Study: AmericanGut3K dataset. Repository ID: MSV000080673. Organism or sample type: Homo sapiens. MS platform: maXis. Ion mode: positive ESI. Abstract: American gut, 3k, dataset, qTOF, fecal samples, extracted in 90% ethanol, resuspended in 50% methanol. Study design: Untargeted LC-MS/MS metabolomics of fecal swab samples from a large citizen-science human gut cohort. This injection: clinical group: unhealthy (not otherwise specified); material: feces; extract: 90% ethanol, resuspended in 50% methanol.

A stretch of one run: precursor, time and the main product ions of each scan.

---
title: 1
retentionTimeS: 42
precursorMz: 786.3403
mzs: [166.0875, 203.0900, 210.0490, 221.0962, 228.9116, 309.9471, 398.1252, 488.1494, 531.0802, 540.0062, 622.0299, 623.0189, 624.0416, 681.0860]
intensities: [113, 107, 138, 107, 98, 80, 80, 82, 100, 91, 999, 158, 107, 95]

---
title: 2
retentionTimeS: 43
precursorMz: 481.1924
mzs: [138.0574, 140.0701, 142.0904, 166.0864, 213.0877, 257.9651, 300.1093, 379.4451, 400.0837, 404.0187, 405.9966, 464.9523, 479.2363, 481.1902]
intensities: [125, 97, 91, 334, 121, 97, 88, 91, 100, 158, 88, 125, 100, 999]

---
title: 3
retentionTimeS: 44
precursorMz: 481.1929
mzs: [133.1025, 188.0601, 212.0514, 221.1009, 231.0954, 245.0928, 294.0359, 318.1948, 438.9338, 453.0196, 463.1688, 466.2030, 478.1843, 481.1868]
intensities: [112, 122, 128, 102, 106, 106, 112, 106, 122, 106, 176, 118, 115, 999]

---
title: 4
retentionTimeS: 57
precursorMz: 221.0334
mzs: [90.0539, 107.0889, 126.0475, 130.0542, 136.0742, 150.0933, 153.0992, 180.0585, 184.0854, 184.8745, 197.1144, 197.1310, 202.0722, 202.0907]
intensities: [799, 688, 999, 799, 688, 621, 666, 799, 688, 644, 666, 799, 821, 644]

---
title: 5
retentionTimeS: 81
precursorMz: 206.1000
mzs: [115.0527, 118.0671, 132.0811, 142.0657, 143.0730, 144.0826, 146.0597, 147.0624, 159.0915, 160.0979, 170.0607, 188.0707, 189.0742, 206.0968]
intensities: [20, 82, 41, 14, 30, 62, 262, 23, 41, 17, 32, 999, 111, 23]

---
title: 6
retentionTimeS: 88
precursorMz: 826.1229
mzs: [188.0699, 190.0795, 205.0961, 227.0755, 393.9680, 395.9551, 458.9252, 514.5569, 602.0218, 622.0287, 643.9230, 645.0752, 661.6880, 770.0475]
intensities: [81, 119, 290, 111, 111, 84, 103, 84, 92, 999, 92, 90, 100, 84]

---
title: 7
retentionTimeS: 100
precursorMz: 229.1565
mzs: [86.0974, 116.0704, 122.0688, 165.0360, 182.0274, 182.1231, 184.0809, 184.1399, 186.0727, 186.9706, 207.0506, 216.1610, 219.0544, 229.1580]
intensities: [320, 999, 76, 55, 54, 48, 44, 63, 52, 86, 52, 65, 49, 557]

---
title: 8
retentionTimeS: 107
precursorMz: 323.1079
mzs: [163.0251, 166.9145, 181.0371, 182.0478, 193.0983, 207.0548, 232.0546, 235.0760, 251.0785, 261.1208, 272.0496, 277.0969, 278.0977, 295.1103]
intensities: [85, 59, 180, 74, 59, 166, 85, 67, 251, 61, 61, 999, 206, 83]

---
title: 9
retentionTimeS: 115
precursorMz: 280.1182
mzs: [84.0817, 86.0949, 91.0417, 96.0439, 121.0990, 159.0681, 166.0419, 168.0406, 194.0380, 195.0361, 196.0312, 223.1342, 235.1107, 253.1566]
intensities: [42, 51, 43, 43, 73, 126, 106, 95, 999, 80, 154, 43, 51, 43]

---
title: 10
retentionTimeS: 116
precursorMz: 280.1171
mzs: [109.0997, 115.0835, 137.0429, 146.0659, 166.0427, 167.0689, 178.0596, 194.0376, 196.0300, 211.9402, 220.9366, 256.0178, 256.0659, 270.9189]
intensities: [57, 52, 52, 76, 133, 84, 52, 999, 149, 52, 58, 92, 53, 68]

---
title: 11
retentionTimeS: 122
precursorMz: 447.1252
mzs: [150.0014, 168.0106, 194.0375, 195.0406, 196.0345, 206.0913, 240.0834, 280.0770, 280.1200, 281.1217, 282.1211, 412.0862, 430.0932, 447.1229]
intensities: [77, 462, 570, 77, 106, 62, 50, 53, 999, 117, 300, 140, 103, 306]

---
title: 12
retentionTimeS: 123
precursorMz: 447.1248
mzs: [131.0732, 151.9945, 168.0122, 194.0362, 195.0393, 196.0332, 278.1103, 280.1207, 281.1255, 282.1173, 412.0872, 414.0846, 432.0906, 447.1228]
intensities: [39, 41, 284, 275, 54, 118, 39, 999, 176, 215, 107, 54, 58, 202]

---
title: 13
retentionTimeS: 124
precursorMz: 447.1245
mzs: [168.0128, 169.0134, 170.0134, 194.0372, 195.0433, 278.1070, 280.1212, 281.1267, 282.1180, 283.1254, 412.0826, 413.0921, 430.0938, 447.1244]
intensities: [390, 79, 64, 262, 86, 81, 999, 195, 290, 77, 141, 70, 106, 279]

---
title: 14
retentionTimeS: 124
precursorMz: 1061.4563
mzs: [113.0578, 143.0721, 144.0728, 155.0712, 185.0824, 203.0916, 204.0990, 221.1012, 243.1267, 279.1428, 383.1572, 384.1875, 441.2000, 442.1943]
intensities: [191, 560, 194, 136, 297, 808, 194, 999, 170, 814, 608, 151, 772, 154]

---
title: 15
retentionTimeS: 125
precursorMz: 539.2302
mzs: [127.0386, 145.0782, 175.1143, 245.1200, 269.0825, 285.1361, 311.1083, 346.1177, 366.1339, 413.8764, 458.5338, 498.4914, 520.2358, 539.2261]
intensities: [61, 53, 49, 49, 49, 65, 63, 53, 53, 75, 55, 55, 58, 999]

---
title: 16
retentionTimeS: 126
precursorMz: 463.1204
mzs: [89.0618, 168.0379, 184.0040, 194.0365, 196.0345, 270.0921, 271.0915, 280.1209, 283.1219, 283.1792, 381.1274, 446.0894, 460.2363, 463.1219]
intensities: [68, 47, 109, 354, 100, 54, 55, 347, 48, 62, 50, 74, 48, 999]

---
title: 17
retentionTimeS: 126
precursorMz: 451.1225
mzs: [84.0811, 187.1057, 251.0902, 278.1043, 279.1354, 282.1832, 289.1546, 295.0176, 371.1690, 383.0799, 435.1925, 449.0845, 449.2550, 451.1251]
intensities: [61, 61, 57, 112, 59, 57, 57, 61, 70, 66, 80, 62, 93, 999]

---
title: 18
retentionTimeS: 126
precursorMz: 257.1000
mzs: [96.0425, 137.9640, 140.1037, 150.0777, 164.0832, 166.0679, 210.0814, 211.1026, 230.1344, 235.1263, 237.1737, 239.1333, 247.0999, 257.1002]
intensities: [93, 102, 79, 87, 82, 90, 84, 128, 93, 108, 84, 87, 90, 999]

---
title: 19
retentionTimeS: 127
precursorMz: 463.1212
mzs: [87.0903, 89.0603, 166.0316, 184.0056, 191.0582, 194.0349, 196.0314, 227.0499, 280.1228, 281.1211, 282.1205, 283.1760, 461.1473, 463.1215]
intensities: [48, 50, 51, 52, 54, 320, 126, 52, 306, 61, 167, 100, 56, 999]

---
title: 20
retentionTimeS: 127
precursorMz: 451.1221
mzs: [116.0755, 129.0588, 167.0717, 257.0978, 272.0556, 306.0151, 321.1185, 331.1762, 360.1605, 365.6613, 391.0681, 412.1526, 430.9441, 451.1208]
intensities: [49, 43, 43, 40, 57, 55, 76, 111, 69, 42, 46, 44, 53, 999]

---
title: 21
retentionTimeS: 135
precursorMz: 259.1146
mzs: [102.9730, 132.1032, 147.1025, 158.0857, 189.0451, 217.0997, 229.0726, 232.0493, 234.0915, 235.0491, 236.7778, 240.7472, 241.1505, 249.1278]
intensities: [522, 999, 536, 522, 641, 715, 492, 492, 924, 492, 492, 581, 611, 507]

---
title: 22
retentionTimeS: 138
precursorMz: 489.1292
mzs: [255.0713, 256.0899, 322.1351, 343.1897, 355.1585, 393.2068, 394.2094, 407.1847, 409.1742, 432.1253, 486.2421, 487.1817, 487.2589, 489.1302]
intensities: [390, 628, 346, 377, 509, 999, 628, 609, 327, 427, 572, 616, 320, 829]

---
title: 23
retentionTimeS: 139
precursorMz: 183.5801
mzs: [96.9341, 100.9906, 113.9599, 114.0900, 126.0444, 139.0518, 141.9583, 145.0159, 148.0571, 159.9747, 161.0654, 163.0284, 163.0632, 181.0401]
intensities: [47, 80, 72, 41, 96, 246, 82, 126, 190, 56, 999, 134, 43, 90]

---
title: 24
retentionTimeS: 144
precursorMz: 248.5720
mzs: [78.0335, 81.0313, 99.0938, 106.0285, 124.0392, 125.0440, 139.8559, 195.0515, 204.0594, 217.0093, 225.0658, 229.1126, 230.1055, 238.0479]
intensities: [37, 18, 14, 261, 999, 114, 13, 14, 22, 14, 14, 15, 13, 13]

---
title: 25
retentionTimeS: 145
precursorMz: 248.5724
mzs: [78.0334, 80.0499, 106.0289, 107.0325, 109.0289, 111.0322, 120.0474, 124.0398, 125.0415, 130.0698, 149.9585, 169.1059, 212.1735, 232.1194]
intensities: [39, 15, 150, 18, 17, 14, 11, 999, 137, 12, 11, 12, 12, 12]

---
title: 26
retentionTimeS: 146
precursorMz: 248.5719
mzs: [78.0341, 80.0499, 106.0292, 107.0325, 124.0396, 125.0435, 127.0365, 215.0275, 224.1142, 229.0653]
intensities: [21, 32, 126, 20, 999, 65, 11, 15, 11, 10]

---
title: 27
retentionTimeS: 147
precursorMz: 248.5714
mzs: [78.0344, 80.0461, 86.0948, 106.0286, 107.0324, 124.0397, 124.0889, 124.9895, 125.0414, 137.0938, 211.7942, 217.0122, 226.0652, 244.0894]
intensities: [45, 17, 18, 139, 21, 999, 38, 21, 64, 20, 17, 17, 25, 19]

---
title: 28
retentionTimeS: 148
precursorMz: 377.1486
mzs: [116.0681, 172.0872, 195.0685, 198.0660, 200.0799, 216.0787, 217.0746, 224.1167, 226.1229, 243.0881, 244.0963, 359.1308, 363.1730, 377.1474]
intensities: [34, 95, 24, 67, 30, 53, 34, 27, 33, 387, 45, 45, 27, 999]

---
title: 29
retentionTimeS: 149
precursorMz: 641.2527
mzs: [89.0595, 133.0869, 134.0875, 156.0110, 157.0143, 177.1107, 221.1309, 271.0307, 273.0261, 327.1981, 371.1398, 371.2270, 372.2324, 373.2375]
intensities: [220, 245, 19, 161, 18, 107, 20, 136, 31, 21, 17, 999, 217, 31]

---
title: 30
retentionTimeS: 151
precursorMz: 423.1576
mzs: [126.0239, 132.0664, 162.9766, 180.0408, 228.1145, 251.0782, 265.0953, 277.1023, 304.1294, 321.1212, 363.1608, 421.1681, 421.2446, 423.1588]
intensities: [87, 76, 74, 105, 74, 82, 74, 82, 82, 100, 134, 999, 127, 946]

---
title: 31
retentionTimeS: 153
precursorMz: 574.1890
mzs: [191.0916, 193.0818, 194.0378, 196.0312, 280.1234, 281.1212, 429.1513, 430.1559, 431.1459, 476.3047, 481.2643, 571.2506, 572.2622, 574.1917]
intensities: [68, 65, 125, 93, 122, 75, 999, 326, 184, 170, 304, 166, 106, 530]

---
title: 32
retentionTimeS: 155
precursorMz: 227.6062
mzs: [126.0421, 139.0515, 145.0185, 152.0591, 161.0651, 163.0294, 174.0721, 181.0384, 183.0780, 189.0432, 196.0859, 205.0911, 207.0547, 225.0685]
intensities: [79, 141, 176, 54, 512, 265, 62, 200, 571, 191, 114, 999, 532, 70]

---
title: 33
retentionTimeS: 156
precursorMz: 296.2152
mzs: [84.0778, 109.0920, 116.0715, 119.0689, 125.0928, 158.1174, 169.1331, 178.0984, 190.1645, 238.1553, 257.0281, 265.2088, 294.0629, 296.2163]
intensities: [41, 22, 59, 20, 34, 88, 20, 22, 20, 24, 23, 22, 24, 999]

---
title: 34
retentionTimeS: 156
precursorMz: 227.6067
mzs: [126.0443, 139.0514, 145.0190, 148.0585, 161.0660, 163.0278, 174.0765, 181.0379, 183.0784, 189.0415, 205.0904, 207.0541, 208.0588, 225.0638]
intensities: [108, 148, 151, 129, 394, 406, 77, 234, 542, 179, 999, 572, 108, 150]

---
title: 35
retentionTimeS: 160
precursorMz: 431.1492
mzs: [123.0265, 150.0373, 159.0683, 166.0421, 193.0802, 194.0370, 195.0407, 196.0342, 280.1214, 281.1241, 282.1183, 415.2540, 429.1517, 431.1490]
intensities: [38, 174, 55, 70, 53, 519, 56, 181, 270, 42, 95, 76, 999, 465]

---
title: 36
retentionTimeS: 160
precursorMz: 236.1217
mzs: [87.0920, 116.0875, 123.0269, 130.0684, 130.0883, 134.0044, 135.0140, 150.0374, 151.0459, 189.1345, 204.1559, 215.0808, 224.0825, 236.1212]
intensities: [296, 30, 66, 46, 31, 41, 40, 235, 30, 33, 32, 101, 39, 999]

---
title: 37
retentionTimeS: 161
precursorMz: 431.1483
mzs: [123.0269, 134.0065, 150.0376, 159.0680, 166.0422, 193.0795, 194.0372, 195.0406, 196.0340, 280.1216, 281.1257, 282.1194, 429.1518, 431.1489]
intensities: [35, 30, 208, 69, 74, 66, 629, 80, 206, 306, 56, 109, 999, 450]

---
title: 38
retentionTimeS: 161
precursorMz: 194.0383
mzs: [115.9557, 121.0656, 130.0672, 131.0734, 138.0447, 158.0626, 159.0680, 166.0421, 167.0496, 168.0410, 175.1112, 175.2098, 177.0455, 194.0365]
intensities: [17, 17, 32, 51, 22, 26, 160, 209, 30, 45, 23, 22, 20, 999]

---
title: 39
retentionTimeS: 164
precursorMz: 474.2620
mzs: [87.0435, 89.0598, 103.0386, 131.0707, 133.0858, 175.0957, 177.1125, 221.1396, 265.1659, 309.1907, 371.2286, 415.2536, 459.2804, 460.2833]
intensities: [22, 347, 36, 19, 386, 16, 176, 73, 36, 16, 25, 27, 999, 149]

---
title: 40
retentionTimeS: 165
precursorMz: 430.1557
mzs: [123.0264, 150.0374, 159.0681, 166.0420, 168.0397, 193.0792, 194.0371, 195.0405, 196.0340, 263.0950, 280.1214, 281.1246, 282.1187, 430.1547]
intensities: [65, 303, 98, 108, 31, 92, 999, 107, 290, 39, 464, 75, 145, 406]

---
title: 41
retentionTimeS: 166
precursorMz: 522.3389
mzs: [87.0443, 89.0597, 133.0858, 134.0892, 177.1120, 221.1383, 265.1645, 309.1911, 459.2811, 503.3062, 504.3100, 505.3109, 520.3326, 522.3386]
intensities: [38, 470, 505, 31, 228, 75, 43, 35, 31, 999, 243, 48, 920, 54]

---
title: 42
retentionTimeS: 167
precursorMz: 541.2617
mzs: [89.0597, 111.0610, 124.0760, 194.0410, 227.1501, 256.0146, 312.1824, 328.1373, 372.8232, 373.1486, 378.1741, 538.2618, 539.2662, 541.2629]
intensities: [23, 10, 10, 9, 8, 17, 8, 9, 10, 8, 10, 14, 290, 999]

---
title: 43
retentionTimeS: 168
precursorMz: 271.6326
mzs: [89.0606, 145.0175, 161.0647, 163.0287, 181.0405, 183.0776, 205.0444, 205.0917, 207.0551, 227.1054, 233.0678, 249.1194, 250.1168, 251.0807]
intensities: [149, 109, 394, 389, 96, 190, 72, 223, 385, 210, 182, 999, 68, 412]

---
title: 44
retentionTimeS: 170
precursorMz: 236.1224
mzs: [87.0912, 88.0942, 123.0291, 134.0028, 146.0821, 150.0380, 151.0399, 189.1058, 191.0851, 215.0779, 216.0772, 217.0972, 219.0929, 236.1216]
intensities: [214, 30, 20, 25, 20, 200, 35, 28, 23, 31, 47, 27, 25, 999]

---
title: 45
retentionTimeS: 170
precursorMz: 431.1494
mzs: [123.0266, 150.0376, 159.0681, 166.0424, 193.0801, 194.0373, 195.0403, 196.0345, 263.0953, 280.1214, 281.1245, 282.1192, 429.1518, 431.1492]
intensities: [33, 169, 53, 63, 54, 496, 65, 177, 32, 273, 45, 91, 999, 491]

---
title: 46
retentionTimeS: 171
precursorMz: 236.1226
mzs: [87.0919, 88.0969, 117.0588, 121.0067, 123.0266, 134.0077, 150.0372, 151.0389, 159.0661, 190.1073, 194.0373, 215.0789, 217.0940, 236.1213]
intensities: [190, 25, 22, 31, 77, 28, 232, 26, 37, 21, 25, 29, 47, 999]

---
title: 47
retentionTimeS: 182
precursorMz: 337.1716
mzs: [89.0592, 133.0871, 144.0763, 166.0912, 177.1126, 182.0794, 188.1037, 207.0560, 210.1169, 251.0802, 315.1570, 318.1956, 329.1893, 337.1696]
intensities: [317, 258, 121, 240, 127, 89, 110, 92, 166, 72, 150, 90, 106, 999]

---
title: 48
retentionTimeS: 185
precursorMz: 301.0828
mzs: [78.0333, 80.0495, 81.0333, 106.0286, 107.0320, 109.0289, 124.0395, 125.0427, 232.0614, 250.0712, 285.1218, 301.0829]
intensities: [29, 22, 13, 389, 44, 16, 999, 65, 20, 11, 19, 441]

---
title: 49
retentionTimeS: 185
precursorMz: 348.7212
mzs: [80.0549, 89.0597, 102.0682, 124.0817, 133.0858, 146.0930, 155.1002, 164.1061, 166.0921, 177.1123, 199.1256, 221.1382, 243.1508, 340.2116]
intensities: [83, 999, 119, 127, 963, 90, 281, 75, 107, 508, 202, 193, 83, 126]

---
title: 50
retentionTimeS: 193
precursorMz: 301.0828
mzs: [78.0353, 81.0352, 96.0440, 106.0291, 107.0321, 109.0302, 124.0394, 125.0424, 185.0712, 229.0596, 250.0702, 257.1255, 301.0837]
intensities: [57, 13, 10, 363, 30, 12, 999, 46, 10, 23, 12, 16, 400]

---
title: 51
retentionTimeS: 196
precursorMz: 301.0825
mzs: [78.0342, 106.0287, 107.0311, 109.0287, 124.0392, 125.0421, 229.0608, 232.0598, 301.0826]
intensities: [34, 406, 19, 21, 999, 78, 20, 20, 684]

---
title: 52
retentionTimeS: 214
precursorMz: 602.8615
mzs: [89.0599, 133.0857, 177.1127, 188.1051, 221.1372, 590.8660, 591.3701, 591.8760, 593.3494, 593.8579, 594.3517, 599.3769, 599.8856, 602.8607]
intensities: [999, 934, 569, 186, 429, 402, 572, 260, 400, 264, 178, 260, 360, 280]

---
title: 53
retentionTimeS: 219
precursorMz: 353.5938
mzs: [78.0338, 106.0288, 107.0318, 124.0395, 125.0426, 229.0624, 337.0830]
intensities: [42, 491, 32, 999, 66, 31, 13]

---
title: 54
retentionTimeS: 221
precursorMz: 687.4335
mzs: [87.0454, 89.0580, 133.0855, 177.1129, 199.1312, 221.1373, 309.1896, 678.9210, 679.4294, 679.9307, 680.4509, 681.3973, 685.2978, 687.4362]
intensities: [111, 226, 610, 254, 87, 70, 67, 517, 382, 154, 78, 124, 114, 999]

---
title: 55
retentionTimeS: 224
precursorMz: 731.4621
mzs: [89.0595, 102.0680, 133.0621, 133.0875, 150.1043, 175.1006, 177.0912, 177.1154, 283.1795, 722.9444, 723.4449, 725.4249, 729.2749, 731.4573]
intensities: [613, 159, 130, 663, 128, 152, 140, 579, 152, 210, 572, 135, 174, 999]

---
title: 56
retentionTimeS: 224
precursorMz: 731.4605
mzs: [89.0581, 133.0856, 146.0950, 177.1074, 180.1028, 221.1370, 319.2082, 384.2500, 722.9469, 723.4608, 723.9578, 729.2700, 729.3801, 731.4642]
intensities: [483, 999, 228, 314, 293, 234, 136, 178, 661, 394, 270, 160, 142, 875]

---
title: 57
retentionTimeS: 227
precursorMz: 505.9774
mzs: [80.0548, 87.0444, 89.0606, 102.0674, 124.0803, 133.0868, 155.0972, 166.0897, 175.0982, 177.1138, 199.1273, 204.7728, 221.1394, 243.1523]
intensities: [120, 216, 566, 161, 357, 999, 155, 86, 187, 629, 215, 96, 210, 88]

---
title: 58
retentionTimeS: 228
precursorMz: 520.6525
mzs: [80.0556, 87.0451, 89.0589, 102.0690, 124.0807, 133.0858, 146.0907, 155.1002, 164.1024, 177.1125, 199.1247, 221.1395, 265.1635, 283.1740]
intensities: [129, 94, 828, 113, 231, 999, 160, 373, 67, 466, 118, 141, 88, 107]

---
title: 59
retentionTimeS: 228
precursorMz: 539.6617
mzs: [89.0599, 124.0412, 133.0844, 155.1003, 177.1122, 188.1037, 199.1247, 215.1285, 221.1370, 243.1537, 265.1614, 298.1743, 353.2181, 397.2444]
intensities: [999, 160, 809, 307, 757, 181, 250, 340, 298, 179, 193, 139, 121, 143]

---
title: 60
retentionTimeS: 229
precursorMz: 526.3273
mzs: [89.0583, 124.0807, 133.0878, 146.0915, 155.0988, 177.1124, 199.1248, 215.1338, 221.1333, 230.1566, 243.1536, 265.1647, 270.8343, 443.1383]
intensities: [999, 316, 709, 141, 385, 577, 302, 223, 205, 178, 157, 180, 248, 194]
